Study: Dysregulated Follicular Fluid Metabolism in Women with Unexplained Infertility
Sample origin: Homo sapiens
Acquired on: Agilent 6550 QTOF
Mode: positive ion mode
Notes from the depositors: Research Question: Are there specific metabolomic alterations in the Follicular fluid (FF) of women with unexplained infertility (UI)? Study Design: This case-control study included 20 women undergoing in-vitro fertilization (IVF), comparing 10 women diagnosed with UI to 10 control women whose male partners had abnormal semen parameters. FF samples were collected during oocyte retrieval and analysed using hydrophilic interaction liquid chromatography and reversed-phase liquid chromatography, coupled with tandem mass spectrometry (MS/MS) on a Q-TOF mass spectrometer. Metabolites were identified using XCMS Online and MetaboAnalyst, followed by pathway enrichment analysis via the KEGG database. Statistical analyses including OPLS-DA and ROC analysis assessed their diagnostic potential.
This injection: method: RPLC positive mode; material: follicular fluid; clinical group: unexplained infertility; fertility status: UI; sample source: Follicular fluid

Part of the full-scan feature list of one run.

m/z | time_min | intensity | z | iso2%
197.0897 | 2.45 | 2.1e3 | - | -
250.0870 | 2.45 | 2.1e3 | - | -
199.1093 | 2.45 | 1.9e3 | - | -
164.0722 | 2.45 | 1.9e3 | - | -
135.0525 | 2.45 | 1.6e3 | - | -
122.0967 | 2.45 | 1.5e3 | - | -
108.0019 | 2.45 | 1.4e3 | - | -
303.0965 | 2.45 | 1.4e3 | - | -
311.1599 | 2.45 | 1.1e3 | - | -
210.0779 | 2.45 | 1.1e3 | - | -
281.1724 | 2.45 | 9.9e2 | - | -
318.1877 | 2.45 | 9.2e2 | - | -
166.1219 | 2.45 | 7.9e2 | - | -
154.0490 | 2.50 | 1.7e4 | 1 | -
162.0366 | 2.50 | 1.6e4 | - | -
132.1014 | 2.50 | 9.3e3 | - | -
126.1006 | 2.50 | 8.8e3 | - | -
137.0049 | 2.50 | 8.2e3 | 1 | -
207.0582 | 2.50 | 7.5e3 | 1 | -
184.1320 | 2.50 | 6.4e3 | - | -
108.0443 | 2.50 | 6.2e3 | - | -
109.0101 | 2.50 | 5.3e3 | - | -
218.1739 | 2.50 | 4.8e3 | - | -
214.1062 | 2.50 | 4.4e3 | - | -
194.0810 | 2.50 | 2.6e3 | - | -
144.0645 | 2.50 | 2.2e3 | - | -
143.0809 | 2.50 | 2.2e3 | - | -
146.0795 | 2.50 | 2.0e3 | - | -
140.1063 | 2.50 | 1.7e3 | - | -
135.0249 | 2.50 | 1.6e3 | - | -
133.0742 | 2.50 | 1.5e3 | - | -
163.0203 | 2.50 | 1.3e3 | - | -
318.1324 | 2.50 | 1.2e3 | - | -
311.1545 | 2.50 | 1.1e3 | - | -
303.1325 | 2.50 | 1.1e3 | - | -
174.0537 | 2.50 | 1.1e3 | - | -
241.1127 | 2.50 | 1.0e3 | - | -
284.0913 | 2.50 | 7.8e2 | - | -
286.1985 | 2.50 | 7.7e2 | - | -
339.1541 | 2.50 | 5.8e2 | - | -
116.0525 | 2.54 | 1.0e4 | - | -
154.0863 | 2.54 | 1.0e4 | - | -
213.1215 | 2.54 | 5.7e3 | - | -
148.0239 | 2.54 | 5.4e3 | - | -
177.1124 | 2.54 | 4.6e3 | - | -
211.1303 | 2.54 | 4.3e3 | - | -
222.1115 | 2.54 | 3.9e3 | - | -
193.0852 | 2.54 | 2.9e3 | - | -
178.0853 | 2.54 | 2.8e3 | - | -
174.1475 | 2.54 | 2.6e3 | - | -
333.1110 | 2.54 | 2.3e3 | - | -
196.1327 | 2.54 | 2.2e3 | - | -
172.0198 | 2.54 | 1.7e3 | - | -
283.1612 | 2.54 | 1.7e3 | - | -
176.1262 | 2.54 | 1.4e3 | - | -
253.0573 | 2.54 | 1.3e3 | - | -
275.0390 | 2.54 | 9.3e2 | - | -
195.0636 | 2.54 | 7.9e2 | - | -
240.0840 | 2.54 | 7.8e2 | - | -
169.1247 | 2.54 | 7.5e2 | - | -
150.0221 | 2.54 | 7.0e2 | - | -
354.1536 | 2.54 | 6.0e2 | - | -
156.1008 | 2.62 | 9.1e3 | - | -
241.1532 | 2.62 | 4.2e3 | - | -
279.1318 | 2.62 | 3.6e3 | - | -
286.1617 | 2.62 | 3.5e3 | - | -
248.1466 | 2.62 | 3.3e3 | - | -
256.1157 | 2.62 | 3.0e3 | - | -
145.0744 | 2.62 | 2.3e3 | - | -
226.0849 | 2.62 | 2.2e3 | - | -
353.1043 | 2.62 | 2.1e3 | - | -
214.1418 | 2.62 | 2.0e3 | - | -
126.0548 | 2.62 | 1.8e3 | - | -
244.1508 | 2.62 | 1.7e3 | - | -
140.0719 | 2.62 | 1.7e3 | - | -
246.1111 | 2.62 | 1.6e3 | - | -
141.0658 | 2.62 | 1.6e3 | - | -
133.1328 | 2.62 | 1.5e3 | - | -
239.0888 | 2.62 | 1.5e3 | - | -
312.1789 | 2.62 | 1.5e3 | - | -
189.0907 | 2.62 | 1.4e3 | - | -
160.0967 | 2.62 | 1.2e3 | - | -
301.1176 | 2.62 | 1.1e3 | - | -
262.1095 | 2.62 | 1.0e3 | - | -
293.1457 | 2.62 | 9.6e2 | - | -
289.1217 | 2.62 | 9.3e2 | - | -
329.1637 | 2.62 | 8.4e2 | - | -
272.0898 | 2.62 | 8.1e2 | - | -
270.0845 | 2.62 | 8.0e2 | - | -
298.1305 | 2.62 | 7.7e2 | - | -
319.1323 | 2.62 | 7.4e2 | - | -
288.1784 | 2.62 | 6.8e2 | - | -
101.0222 | 2.62 | 6.5e2 | - | -
152.0153 | 2.69 | 1.0e4 | 1 | -
207.1006 | 2.69 | 5.1e3 | - | -
228.1576 | 2.69 | 2.5e3 | - | -
240.1576 | 2.69 | 2.4e3 | - | -
220.0933 | 2.69 | 2.4e3 | - | -
310.1630 | 2.69 | 2.3e3 | - | -
223.1410 | 2.69 | 2.3e3 | - | -
